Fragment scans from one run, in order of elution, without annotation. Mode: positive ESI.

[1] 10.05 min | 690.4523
(687.790 7)
(687.577 8)
(687.526 11)
(687.475 20)
(687.144 21)
(687.095 8)
(686.809 13)
(669.749 7)
(669.140 8)
(668.463 16)
(668.118 56)
(667.891 10)
(667.793 100)
(667.455 85)
(403.244 9)
(347.211 7)
(228.819 7)
(144.161 7)

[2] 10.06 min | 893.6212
(893.617 100)
(892.091 9)
(891.654 33)
(891.542 9)
(891.150 17)
(890.677 11)
(889.685 9)
(841.572 9)
(792.042 7)
(774.217 9)
(751.433 8)
(711.587 8)
(613.415 7)
(365.132 9)
(338.117 10)
(229.142 8)
(175.133 8)
(99.080 11)

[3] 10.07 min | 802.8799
(802.876 100)
(801.232 36)
(800.897 22)
(800.549 29)
(799.540 18)
(799.227 7)
(798.908 8)
(795.559 7)
(787.525 8)
(784.201 18)
(783.860 14)
(783.548 7)
(667.452 9)
(603.408 7)
(229.140 6)
(117.091 13)
(87.045 17)
(81.032 7)

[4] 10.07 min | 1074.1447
(1069.740 3)
(1041.581 4)
(992.193 5)
(991.695 11)
(991.195 35)
(990.687 56)
(990.445 3)
(990.378 3)
(990.192 100)
(990.060 5)
(989.686 79)
(989.547 5)
(989.164 11)
(988.657 18)
(802.805 4)
(505.345 3)
(158.025 3)
(87.043 6)

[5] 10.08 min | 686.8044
(686.803 100)
(685.151 11)
(684.453 16)
(683.606 8)
(683.528 9)
(683.452 16)
(668.119 44)
(667.796 42)
(667.460 92)
(612.411 9)
(447.296 12)
(389.254 15)
(244.158 13)
(175.135 17)
(135.087 8)
(117.089 12)
(115.077 10)
(101.071 8)

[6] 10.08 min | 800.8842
(800.890 100)
(799.238 24)
(798.645 28)
(798.577 26)
(797.682 27)
(797.567 20)
(667.472 20)
(583.396 28)
(496.332 24)
(409.263 20)
(365.129 22)
(258.169 36)
(198.125 25)
(117.089 32)
(101.096 27)
(101.073 41)
(87.045 68)
(81.032 22)

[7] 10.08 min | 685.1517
(685.152 37)
(683.541 29)
(683.440 100)
(668.132 52)
(667.789 85)
(667.451 77)
(621.415 26)
(618.589 26)
(553.360 28)
(505.331 30)
(503.324 34)
(380.256 33)
(367.143 26)
(186.122 32)
(175.137 47)
(157.121 30)
(117.090 58)
(99.077 27)

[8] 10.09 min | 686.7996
(686.806 100)
(685.145 11)
(684.820 10)
(684.455 8)
(683.430 12)
(668.128 23)
(667.789 43)
(667.455 62)
(467.319 8)
(437.287 8)
(421.956 9)
(267.174 8)
(247.829 9)
(233.175 8)
(175.133 13)
(155.073 8)
(117.090 17)
(87.042 10)

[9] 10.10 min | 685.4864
(683.529 24)
(683.441 25)
(683.124 17)
(682.464 17)
(681.741 18)
(679.479 19)
(668.475 14)
(668.120 19)
(667.787 100)
(667.455 53)
(563.378 25)
(398.721 15)
(365.139 17)
(344.227 16)
(337.112 16)
(244.165 17)
(186.128 19)
(117.093 28)

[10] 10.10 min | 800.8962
(800.893 100)
(799.230 51)
(798.904 40)
(798.727 19)
(797.585 38)
(797.273 25)
(667.795 20)
(662.613 30)
(371.238 27)
(341.191 24)
(337.109 29)
(273.206 19)
(184.077 28)
(175.134 28)
(117.090 18)
(115.076 29)
(101.092 20)
(87.044 51)

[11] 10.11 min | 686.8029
(686.802 100)
(685.149 8)
(684.812 6)
(684.446 6)
(683.955 6)
(668.472 5)
(668.133 10)
(667.795 18)
(667.458 17)
(667.095 5)
(504.322 5)
(286.856 6)
(281.696 4)
(247.835 5)
(247.163 5)
(186.128 5)
(175.132 4)
(117.092 12)

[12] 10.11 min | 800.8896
(799.248 96)
(798.567 35)
(797.584 49)
(796.559 40)
(784.212 32)
(783.545 43)
(667.466 32)
(583.406 33)
(467.297 31)
(329.195 30)
(316.213 30)
(305.875 33)
(273.191 64)
(200.120 35)
(157.126 35)
(145.092 30)
(87.044 100)
(81.032 38)

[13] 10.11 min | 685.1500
(685.147 90)
(683.433 90)
(679.468 100)
(667.788 98)
(667.462 78)
(646.084 41)
(573.402 44)
(561.352 45)
(447.291 63)
(438.288 53)
(387.239 42)
(331.218 49)
(305.873 53)
(197.116 50)
(157.116 69)
(117.091 93)
(115.072 89)
(101.095 55)

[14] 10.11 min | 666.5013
(622.419 36)
(621.418 60)
(563.377 56)
(505.332 53)
(496.328 61)
(467.306 46)
(447.296 85)
(438.289 43)
(409.267 46)
(389.252 59)
(380.248 47)
(325.217 35)
(305.872 56)
(273.190 42)
(267.177 64)
(247.825 63)
(175.133 49)
(117.091 100)

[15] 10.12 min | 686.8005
(686.805 100)
(685.150 6)
(684.819 6)
(684.470 7)
(683.940 3)
(683.442 4)
(679.463 6)
(668.460 4)
(668.124 3)
(667.801 7)
(667.458 9)
(344.904 3)
(305.870 5)
(266.848 3)
(247.833 4)
(175.134 5)
(117.092 5)
(101.096 3)

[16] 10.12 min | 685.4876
(683.546 63)
(679.473 57)
(678.805 45)
(668.134 40)
(667.459 95)
(563.381 46)
(447.301 43)
(409.281 65)
(389.250 51)
(371.744 38)
(267.177 64)
(247.837 45)
(228.820 51)
(186.124 52)
(175.126 45)
(157.120 64)
(117.092 100)
(115.074 54)

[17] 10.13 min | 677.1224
(677.123 17)
(675.467 5)
(674.789 3)
(673.445 3)
(631.395 4)
(467.306 3)
(367.140 3)
(366.140 14)
(365.136 100)
(338.109 8)
(337.105 50)
(267.174 2)
(247.157 3)
(186.123 4)
(117.092 3)
(115.074 5)
(99.080 2)
(87.044 3)

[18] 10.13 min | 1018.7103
(1018.702 100)
(1016.750 9)
(1016.654 5)
(1016.221 10)
(1015.748 8)
(1015.243 8)
(1015.180 4)
(1014.720 5)
(1000.675 4)
(990.694 6)
(990.189 19)
(989.698 12)
(795.543 5)
(680.464 4)
(679.455 5)
(561.371 4)
(503.324 5)
(117.089 7)

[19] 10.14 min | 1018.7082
(1018.705 100)
(1016.736 19)
(1016.228 15)
(1015.724 10)
(1015.217 9)
(994.666 3)
(991.727 5)
(990.193 9)
(989.695 8)
(899.974 4)
(853.592 4)
(795.549 5)
(621.416 3)
(505.336 4)
(445.280 4)
(337.098 5)
(233.177 3)
(117.090 7)

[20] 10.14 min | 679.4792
(677.795 11)
(677.459 16)
(677.409 18)
(677.234 3)
(677.126 30)
(676.786 24)
(675.949 3)
(631.410 3)
(367.135 4)
(366.137 18)
(365.135 100)
(338.110 11)
(337.105 47)
(267.181 4)
(244.166 3)
(186.127 3)
(175.131 4)
(117.088 5)

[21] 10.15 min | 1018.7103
(1018.706 100)
(1016.735 19)
(1016.233 16)
(1015.711 8)
(1015.225 9)
(990.661 3)
(990.187 8)
(989.691 7)
(911.621 3)
(853.601 6)
(795.555 3)
(737.516 6)
(679.453 5)
(621.416 4)
(563.369 3)
(505.343 3)
(115.069 3)
(87.043 5)

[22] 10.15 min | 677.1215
(677.124 34)
(675.459 6)
(675.144 3)
(503.311 3)
(467.816 3)
(408.260 3)
(366.139 18)
(365.134 100)
(338.108 8)
(337.104 40)
(324.882 3)
(305.871 3)
(255.154 4)
(215.147 3)
(186.124 4)
(117.091 10)
(115.074 4)
(99.080 4)

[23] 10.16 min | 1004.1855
(1004.184 100)
(1002.194 9)
(1001.707 20)
(1001.275 6)
(1001.204 24)
(1000.710 7)
(981.194 11)
(911.596 6)
(795.563 8)
(659.434 7)
(621.430 6)
(337.104 6)
(273.190 11)
(263.242 7)
(229.122 7)
(117.092 16)
(99.077 8)
(87.041 7)

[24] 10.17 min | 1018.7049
(1018.705 100)
(1016.725 15)
(1016.345 3)
(1016.222 13)
(1015.712 7)
(1015.216 7)
(995.179 3)
(994.665 4)
(990.216 3)
(989.684 3)
(969.676 4)
(851.547 3)
(795.547 5)
(737.511 3)
(621.413 3)
(563.376 4)
(371.241 3)
(115.073 4)

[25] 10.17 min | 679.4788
(677.798 6)
(677.458 22)
(677.408 20)
(677.119 37)
(676.789 32)
(621.409 4)
(496.325 4)
(438.285 4)
(366.138 29)
(365.135 100)
(338.107 10)
(337.104 43)
(247.158 5)
(215.143 5)
(117.089 5)
(115.076 5)
(87.044 5)
(81.030 7)

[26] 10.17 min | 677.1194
(677.119 30)
(675.474 4)
(675.129 4)
(621.409 3)
(525.352 3)
(496.336 5)
(367.137 4)
(366.141 13)
(365.136 100)
(338.105 9)
(337.104 45)
(313.200 4)
(305.877 3)
(267.181 6)
(258.164 4)
(247.832 3)
(117.091 9)
(99.080 4)

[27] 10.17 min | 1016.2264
(1016.226 100)
(1014.253 14)
(1013.741 23)
(1012.720 18)
(994.687 18)
(911.627 15)
(795.553 31)
(737.502 28)
(679.462 17)
(622.424 21)
(621.422 16)
(563.380 28)
(505.329 18)
(389.247 26)
(203.124 16)
(175.134 16)
(117.091 20)
(87.044 22)

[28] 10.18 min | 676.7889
(676.790 29)
(505.331 8)
(496.330 5)
(467.305 4)
(447.289 5)
(438.279 5)
(408.260 4)
(389.251 5)
(380.246 6)
(366.138 27)
(365.137 100)
(338.115 4)
(337.104 50)
(244.164 5)
(186.124 5)
(157.128 4)
(117.090 8)
(81.031 7)

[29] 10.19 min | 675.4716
(673.455 5)
(672.782 5)
(672.534 8)
(563.383 9)
(554.375 6)
(496.852 5)
(447.292 6)
(438.785 7)
(429.289 5)
(389.251 5)
(366.143 5)
(365.136 100)
(338.103 6)
(337.105 53)
(316.206 5)
(267.180 5)
(175.134 9)
(99.082 9)

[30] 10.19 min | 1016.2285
(1016.227 100)
(1014.266 14)
(1013.722 19)
(1013.237 10)
(1012.726 21)
(995.184 14)
(994.686 14)
(969.654 9)
(853.580 17)
(795.547 28)
(737.500 13)
(679.464 13)
(621.417 9)
(563.365 10)
(331.218 9)
(313.199 9)
(175.132 12)
(87.044 13)

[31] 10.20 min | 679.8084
(677.456 26)
(677.408 21)
(677.120 30)
(676.786 24)
(621.411 9)
(563.373 8)
(505.333 7)
(467.314 7)
(447.293 6)
(429.283 7)
(366.137 28)
(365.137 100)
(338.110 10)
(337.104 62)
(247.832 8)
(117.090 11)
(99.080 7)
(81.031 9)

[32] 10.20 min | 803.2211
(803.217 100)
(801.667 5)
(801.568 36)
(801.218 25)
(801.135 4)
(800.888 25)
(800.644 5)
(800.556 24)
(799.591 7)
(467.826 5)
(467.306 4)
(447.292 4)
(335.237 4)
(331.212 5)
(258.159 4)
(175.131 6)
(117.093 6)
(81.031 5)

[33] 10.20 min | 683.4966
(679.463 56)
(621.419 50)
(563.375 42)
(505.334 68)
(496.333 41)
(467.312 50)
(447.291 48)
(389.250 45)
(366.140 100)
(365.135 96)
(338.106 48)
(337.103 51)
(325.220 46)
(305.873 85)
(267.178 58)
(215.142 51)
(117.090 80)
(87.045 63)

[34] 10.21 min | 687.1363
(687.137 100)
(685.485 7)
(685.442 6)
(685.149 5)
(684.806 3)
(679.467 3)
(621.416 2)
(563.381 2)
(505.337 2)
(447.293 2)
(389.257 2)
(325.217 2)
(267.176 3)
(247.830 2)
(244.166 3)
(215.144 2)
(186.123 2)
(117.090 4)

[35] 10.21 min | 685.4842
(685.479 100)
(680.468 43)
(679.463 83)
(621.415 68)
(525.353 46)
(505.340 87)
(496.332 40)
(447.287 49)
(389.253 60)
(331.219 54)
(325.216 49)
(247.832 48)
(215.142 64)
(175.132 50)
(117.091 92)
(99.081 46)
(87.044 67)
(81.031 40)

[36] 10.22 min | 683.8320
(680.475 57)
(679.462 100)
(621.414 79)
(563.373 78)
(505.335 47)
(496.330 71)
(467.308 62)
(447.288 77)
(438.289 72)
(409.267 49)
(389.249 86)
(380.245 54)
(366.140 68)
(306.209 50)
(305.869 67)
(186.123 55)
(117.091 92)
(81.032 62)

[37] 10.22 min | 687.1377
(687.138 100)
(685.482 6)
(685.150 6)
(684.806 2)
(679.461 4)
(621.409 3)
(505.335 2)
(467.308 2)
(409.267 2)
(389.251 2)
(305.869 3)
(247.830 3)
(186.125 3)
(175.131 2)
(117.090 4)
(99.080 2)
(87.043 2)
(81.031 2)

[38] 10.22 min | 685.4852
(685.489 100)
(679.463 99)
(621.422 51)
(563.380 55)
(505.335 83)
(496.327 54)
(447.294 77)
(438.291 54)
(389.250 45)
(325.219 67)
(305.873 42)
(267.180 52)
(247.829 72)
(233.175 50)
(175.134 44)
(117.091 59)
(99.080 52)
(87.043 45)

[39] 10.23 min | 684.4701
(679.465 100)
(621.422 62)
(563.379 68)
(505.335 87)
(447.294 70)
(438.287 62)
(389.252 51)
(331.219 49)
(325.219 67)
(305.872 48)
(267.175 75)
(247.831 49)
(186.124 80)
(175.133 58)
(117.091 86)
(99.080 52)
(87.044 55)
(81.030 46)

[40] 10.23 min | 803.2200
(803.218 100)
(801.564 37)
(801.224 34)
(800.885 19)
(800.558 16)
(800.480 6)
(799.563 12)
(799.237 6)
(795.551 7)
(737.515 7)
(679.458 8)
(525.849 5)
(525.367 6)
(295.852 6)
(117.091 6)
(115.075 5)
(99.083 11)
(87.043 8)

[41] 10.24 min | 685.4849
(680.474 41)
(679.462 100)
(621.418 60)
(563.377 48)
(505.335 74)
(467.311 51)
(447.298 59)
(438.291 47)
(409.267 55)
(389.253 65)
(325.221 41)
(305.872 51)
(267.179 52)
(186.124 45)
(175.133 41)
(117.092 78)
(87.044 39)
(81.031 42)

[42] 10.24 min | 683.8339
(679.460 100)
(664.461 45)
(621.420 70)
(563.377 54)
(525.352 48)
(505.336 61)
(496.331 41)
(467.310 42)
(447.295 81)
(438.288 67)
(389.250 65)
(267.178 53)
(247.831 59)
(175.133 41)
(117.090 71)
(99.080 64)
(87.044 48)
(81.031 62)

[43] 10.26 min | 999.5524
(999.542 2)
(996.689 1)
(688.451 1)
(687.441 2)
(686.439 9)
(685.436 17)
(341.224 2)
(339.107 2)
(338.107 23)
(337.104 100)
(333.200 2)

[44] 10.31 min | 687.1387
(687.139 100)
(685.437 51)
(685.153 5)
(679.463 3)
(621.421 2)
(563.376 2)
(505.336 2)
(467.306 2)
(447.296 2)
(438.285 2)
(389.250 2)
(305.872 2)
(267.178 2)
(247.830 3)
(244.168 2)
(186.124 2)
(117.091 3)
(99.080 2)

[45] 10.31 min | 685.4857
(680.466 37)
(679.460 100)
(621.421 68)
(563.376 48)
(505.336 62)
(496.328 43)
(467.814 37)
(467.311 49)
(447.294 82)
(438.288 40)
(389.252 56)
(305.871 50)
(273.185 44)
(267.179 44)
(247.830 38)
(175.132 42)
(117.091 52)
(99.080 37)

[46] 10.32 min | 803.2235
(803.224 100)
(801.575 17)
(801.234 17)
(800.881 3)
(800.552 7)
(799.591 4)
(799.537 4)
(795.896 4)
(795.547 3)
(737.494 3)
(621.414 6)
(563.368 3)
(447.295 5)
(438.293 5)
(364.245 3)
(306.202 3)
(175.130 4)
(101.074 3)

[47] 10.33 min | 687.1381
(687.138 100)
(685.436 31)
(685.151 5)
(679.466 3)
(621.420 2)
(563.378 2)
(467.312 2)
(447.294 2)
(438.290 2)
(409.265 2)
(389.253 2)
(325.221 2)
(305.873 2)
(267.174 2)
(247.830 2)
(244.167 2)
(186.125 2)
(99.081 2)

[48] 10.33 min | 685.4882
(679.464 100)
(621.422 73)
(563.375 64)
(505.336 89)
(496.334 40)
(467.310 54)
(447.296 95)
(438.287 55)
(409.268 52)
(389.252 54)
(380.249 52)
(363.915 50)
(305.875 43)
(267.178 55)
(247.832 48)
(175.133 46)
(117.090 80)
(99.080 52)

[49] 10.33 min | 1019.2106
(1019.211 100)
(1017.683 8)
(1017.234 6)
(1016.729 10)
(1016.231 10)
(1015.706 1)
(1015.209 1)
(911.621 1)
(853.590 3)
(796.554 1)
(795.544 2)
(737.503 2)
(680.461 1)
(679.459 3)
(621.414 2)
(563.376 1)
(505.338 1)
(447.298 1)

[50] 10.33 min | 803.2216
(803.220 100)
(801.567 20)
(801.235 10)
(800.883 3)
(800.559 8)
(800.245 3)
(795.549 7)
(737.495 3)
(687.140 3)
(686.804 4)
(679.463 3)
(583.391 6)
(563.390 4)
(447.296 4)
(364.253 3)
(244.173 3)
(117.090 3)
(87.042 5)

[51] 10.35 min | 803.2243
(803.220 100)
(801.569 20)
(801.230 19)
(800.877 6)
(800.541 5)
(799.593 4)
(795.538 4)
(679.458 3)
(621.423 3)
(554.369 3)
(505.331 3)
(496.334 3)
(467.308 3)
(447.299 3)
(438.285 5)
(387.233 3)
(87.043 3)
(81.031 4)

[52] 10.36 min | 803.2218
(803.222 100)
(801.563 17)
(801.236 12)
(800.882 4)
(800.559 3)
(795.541 3)
(737.514 3)
(679.451 4)
(505.343 3)
(497.333 3)
(467.308 4)
(447.286 3)
(267.185 4)
(233.175 3)
(157.124 4)
(117.090 4)
(99.079 3)
(87.045 3)

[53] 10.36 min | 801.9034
(801.898 100)
(799.918 29)
(799.590 26)
(799.530 28)
(799.227 22)
(795.543 65)
(737.498 47)
(679.463 24)
(621.424 25)
(612.904 35)
(563.373 24)
(554.372 28)
(496.330 34)
(438.280 31)
(344.908 22)
(313.199 24)
(99.078 27)
(87.044 40)

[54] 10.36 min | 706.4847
(706.483 53)
(704.973 4)
(704.482 18)
(704.141 12)
(703.809 4)
(687.797 11)
(687.473 25)
(687.194 4)
(687.134 37)
(686.809 45)
(465.287 5)
(389.250 4)
(379.746 4)
(366.139 21)
(365.135 100)
(365.087 4)
(273.187 5)
(117.090 5)

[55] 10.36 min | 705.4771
(705.478 76)
(703.814 9)
(703.560 5)
(702.546 5)
(702.482 11)
(687.814 13)
(687.472 26)
(687.135 39)
(686.805 35)
(686.736 5)
(619.397 5)
(366.137 21)
(365.136 100)
(365.097 10)
(273.186 5)
(117.090 6)
(115.074 8)
(87.040 10)

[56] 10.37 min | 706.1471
(706.149 100)
(704.488 13)
(704.149 13)
(703.823 5)
(703.540 5)
(688.124 5)
(687.804 8)
(687.473 20)
(687.138 28)
(686.802 32)
(617.391 5)
(387.239 5)
(366.139 15)
(365.136 80)
(267.179 6)
(175.132 7)
(157.125 6)
(87.043 8)

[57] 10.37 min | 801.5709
(801.569 100)
(799.535 21)
(795.546 41)
(738.506 23)
(737.513 23)
(687.134 29)
(679.466 30)
(554.378 20)
(496.337 30)
(467.811 21)
(467.312 22)
(389.255 20)
(371.239 30)
(305.874 34)
(244.168 20)
(233.176 23)
(175.132 28)
(117.091 39)

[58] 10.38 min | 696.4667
(696.468 100)
(694.814 14)
(694.566 9)
(693.546 8)
(693.128 13)
(680.398 6)
(503.324 8)
(438.288 9)
(417.251 7)
(385.232 7)
(337.110 7)
(305.192 7)
(233.175 12)
(186.125 8)
(117.089 19)
(115.075 10)
(87.045 19)
(81.030 7)

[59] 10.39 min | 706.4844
(706.486 100)
(704.975 7)
(704.825 5)
(704.487 17)
(704.150 21)
(703.816 8)
(699.167 5)
(687.810 8)
(687.470 21)
(687.136 24)
(686.806 28)
(661.444 5)
(563.368 5)
(554.378 5)
(366.140 16)
(365.137 73)
(115.074 5)
(99.080 7)

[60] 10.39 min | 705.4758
(705.476 100)
(703.819 15)
(687.473 20)
(687.133 32)
(686.801 30)
(621.417 8)
(505.331 5)
(467.304 6)
(447.290 8)
(429.281 5)
(367.143 6)
(366.138 18)
(365.137 84)
(267.174 6)
(258.166 7)
(157.120 7)
(117.091 7)
(87.047 6)

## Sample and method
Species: Homo sapiens
Acquired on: maXis
Study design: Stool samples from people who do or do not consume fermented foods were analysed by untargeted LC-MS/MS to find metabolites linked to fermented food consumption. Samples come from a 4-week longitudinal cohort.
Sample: material: feces
Study: Danone fermentation study
